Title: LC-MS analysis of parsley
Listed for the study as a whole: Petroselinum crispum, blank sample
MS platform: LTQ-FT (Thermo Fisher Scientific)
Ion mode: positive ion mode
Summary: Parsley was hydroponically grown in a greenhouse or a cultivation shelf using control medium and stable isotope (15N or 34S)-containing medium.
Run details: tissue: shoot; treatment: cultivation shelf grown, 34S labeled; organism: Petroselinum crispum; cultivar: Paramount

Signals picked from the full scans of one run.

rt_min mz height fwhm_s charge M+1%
103.40 768.4545 4.2e4 16 - -
103.42 625.2670 1.3e5 11 1 27
103.42 614.3416 1.0e5 8 - -
103.42 552.9100 8.4e4 8 - -
103.42 691.1328 8.2e4 10 - -
103.42 502.6467 6.2e4 11 - -
103.51 801.4572 7.4e4 26 - -
103.51 614.2990 6.1e4 7 - -
103.51 847.0690 4.9e4 78 - -
103.54 600.3742 6.2e4 10 - -
103.56 614.3509 9.5e4 10 - -
103.56 552.9148 7.8e4 7 - -
103.56 119.8846 4.6e4 8 - -
103.56 688.4223 4.4e4 40 - -
103.58 645.4163 1.1e5 44 1 55
103.58 600.3765 9.2e4 11 - -
103.58 581.4001 8.8e4 15 1 36
103.58 508.3510 7.6e4 15 - -
103.58 597.3952 4.8e4 15 1 31
103.60 691.1052 7.5e4 8 - -
103.63 552.8969 9.9e4 26 - -
103.63 691.1146 9.8e4 18 - -
103.63 502.6358 6.4e4 16 - -
103.63 789.8459 5.8e4 7 - -
103.63 119.8846 4.7e4 12 - -
103.63 921.4761 4.2e4 16 - -
103.65 614.3211 1.1e5 11 - -
103.65 552.8903 9.0e4 15 - -
103.65 502.6282 5.8e4 18 - -
103.65 789.8324 4.9e4 8 - -
103.65 420.3027 3.8e4 12 - -
103.67 633.4165 1.1e5 58 1 49
103.67 609.2721 9.9e4 10 1 36
103.72 639.4033 1.2e5 10 - -
103.72 780.5277 9.3e4 27 1 48
103.72 612.6465 6.7e4 258 - -
103.72 600.3812 4.8e4 6 - -
103.74 614.3085 9.6e4 12 - -
103.74 691.0947 7.7e4 14 - -
103.74 789.8184 4.7e4 10 - -
103.76 691.1317 8.9e4 7 - -
103.76 502.6481 5.9e4 16 - -
103.81 585.4226 6.6e4 26 - -
103.81 582.4017 4.1e4 8 - -
103.81 394.9209 4.0e4 29 - -
103.83 631.4007 9.5e4 32 - -
103.83 599.4457 5.5e4 20 1 37
103.83 1382.1776 5.1e4 25 - -
103.83 394.9259 4.4e4 34 - -
103.83 1343.8782 4.4e4 70 - -
103.83 483.0731 3.6e4 70 - -
103.85 661.4111 1.2e5 23 - -
103.85 843.0970 9.4e4 288 - -
103.85 673.2207 6.3e4 129 - -
103.85 552.9023 4.6e4 7 - -
103.85 846.0727 4.4e4 121 - -
103.85 643.4004 3.8e4 18 1 55
103.88 614.3186 1.3e5 15 - -
103.88 691.1055 1.1e5 16 - -
103.88 516.9727 8.0e4 131 - -
103.88 560.3212 7.2e4 144 - -
103.88 1127.6379 6.7e4 58 - -
103.88 1124.1129 6.5e4 81 - -
103.88 502.6283 6.2e4 15 - -
103.88 1165.8253 5.9e4 16 1 93
103.88 518.8376 5.2e4 72 - -
103.88 1125.8726 5.0e4 80 - -
103.88 610.5659 4.7e4 71 - -
103.88 597.3952 4.6e4 18 1 53
103.88 614.2912 4.1e4 5 - -
103.88 583.4013 3.8e4 11 - -
103.88 480.4912 3.7e4 72 - -
103.90 552.8852 1.0e5 13 - -
103.90 517.7173 9.5e4 251 - -
103.90 750.2049 9.3e4 68 - -
103.90 562.0728 7.1e4 100 - -
103.90 561.1956 7.1e4 98 - -
103.90 748.6430 6.4e4 68 - -
103.90 481.1341 6.1e4 70 - -
103.90 119.8845 6.0e4 8 - -
103.90 1105.7353 5.2e4 14 - -
103.90 779.5268 5.2e4 12 - -
103.90 845.0784 4.4e4 62 - -
103.90 1353.9984 4.1e4 72 - -
103.90 751.7733 4.0e4 38 - -
103.90 520.7159 3.8e4 68 - -
103.90 481.7787 3.8e4 70 - -
103.90 841.1245 3.6e4 35 - -
103.92 614.2966 1.2e5 7 - -
103.92 519.2121 9.8e4 95 - -
103.92 747.0876 8.0e4 67 - -
103.92 677.0233 6.7e4 77 - -
103.92 959.6769 6.6e4 256 - -
103.92 632.4095 4.8e4 37 - -
103.92 394.9088 4.8e4 8 - -
103.92 563.8354 4.5e4 159 - -
103.94 614.7408 7.9e4 240 - -
103.94 436.2933 7.3e4 16 - -
103.94 675.7509 6.1e4 103 - -
103.94 662.4149 4.6e4 26 - -
103.97 964.8258 9.9e4 251 - -
103.97 962.2442 9.6e4 77 - -
103.97 562.9526 9.4e4 295 - -
103.97 614.3214 8.7e4 15 - -
103.97 967.4209 8.0e4 253 - -
103.97 1120.6096 7.9e4 78 - -
103.97 518.4636 6.3e4 97 - -
103.97 1122.3586 5.8e4 77 - -
103.97 613.6919 5.6e4 75 - -
103.97 119.8846 4.8e4 7 - -
103.97 1348.9174 4.5e4 55 - -
103.97 603.4329 4.4e4 19 - -
103.97 839.1617 4.3e4 145 - -
103.97 483.7230 4.2e4 67 - -
103.97 519.5873 4.0e4 68 - -
103.97 564.7209 3.9e4 67 - -
103.97 966.1220 3.8e4 72 - -
103.97 482.1017 3.7e4 96 - -
103.99 552.8921 7.7e4 7 - -
103.99 631.4006 7.3e4 14 1 56
103.99 502.6364 6.4e4 17 - -
103.99 1105.7617 4.6e4 13 - -
104.01 614.3323 1.1e5 17 - -
104.01 552.8992 9.4e4 14 - -
104.01 394.9330 4.6e4 14 - -
104.06 614.3478 5.9e4 8 - -
104.06 552.9138 5.2e4 7 - -
104.06 507.3386 3.9e4 14 - -
104.08 614.3400 1.0e5 9 - -
104.08 552.9067 8.8e4 9 - -
104.08 691.1277 8.0e4 13 - -
104.08 502.6446 6.8e4 7 - -
104.08 600.3802 4.5e4 38 - -
104.10 789.8506 5.2e4 18 - -
104.10 505.3200 5.2e4 13 1 32
104.13 552.8914 7.2e4 9 - -
104.13 393.2426 4.5e4 12 1 37
104.13 1015.6667 4.2e4 12 1 62
104.15 1047.6147 1.4e5 10 1 75
104.15 928.5924 1.1e5 33 - -
104.15 393.2040 6.6e4 10 1 27
104.15 411.2531 3.8e4 9 1 30
104.18 614.3107 8.0e4 11 - -
104.18 552.8820 7.0e4 6 - -
104.18 691.0960 6.6e4 11 - -
104.18 1143.7292 4.8e4 12 1 77
104.18 502.6209 4.5e4 20 - -
104.20 581.4000 8.5e4 52 - -
104.23 747.5056 8.2e4 18 1 42
104.23 909.5602 5.0e4 18 1 54
104.23 639.4032 4.2e4 27 - -
104.28 979.6135 1.0e5 22 1 55
104.28 693.4562 3.6e4 17 1 48
104.31 940.6018 9.5e4 25 1 66
104.34 954.6184 4.2e4 25 - -
104.34 502.6281 4.0e4 13 - -
104.34 582.4028 3.7e4 27 - -
104.37 926.5411 4.3e4 33 - -
104.40 931.5412 1.2e5 41 1 54
104.40 435.2898 1.1e5 16 1 28
104.40 645.4160 6.2e4 16 1 37
104.40 650.4144 3.7e4 18 - -
104.40 789.8391 3.7e4 16 - -
104.43 649.4297 4.9e4 13 1 41
104.43 599.3757 4.0e4 8 - -
104.45 601.4256 1.2e5 23 1 62
104.45 614.3480 1.0e5 10 - -
104.45 502.6483 5.6e4 12 - -
104.48 507.3475 8.1e4 23 1 38
104.48 599.3707 4.7e4 15 - -
104.51 655.3769 5.9e4 42 1 47
104.53 614.3091 6.5e4 8 - -
104.53 552.8826 6.2e4 13 - -
104.53 691.0983 6.0e4 10 - -
104.53 639.4030 5.2e4 14 1 44
104.56 605.4036 5.8e4 13 1 36
104.56 602.4306 4.8e4 6 - -
104.58 811.4989 3.8e4 18 1 47
104.61 691.1217 6.1e4 15 - -
104.61 827.4720 5.1e4 22 1 48
104.64 614.3303 7.3e4 13 - -
104.64 651.2821 7.1e4 13 1 33
104.64 552.8976 6.5e4 26 - -
104.64 806.5430 4.9e4 23 1 46
104.64 502.6354 4.2e4 26 - -
104.67 529.3295 6.1e4 12 1 38
104.67 545.3034 5.5e4 12 1 27
104.67 585.4272 5.0e4 13 - -
104.69 850.2533 6.0e4 33 1 63
104.69 561.3769 4.4e4 17 1 30
104.69 666.6044 4.1e4 32 - -
104.72 614.3406 7.0e4 22 - -
104.72 871.1822 5.4e4 22 1 58
104.75 623.2869 4.5e4 14 1 46
104.78 614.3092 7.1e4 10 - -
104.78 789.8215 3.8e4 23 - -
104.87 282.2792 9.1e4 18 1 18
104.89 584.4240 1.0e5 24 - -
104.89 651.1562 3.7e4 23 1 35
104.92 691.1141 6.4e4 34 - -
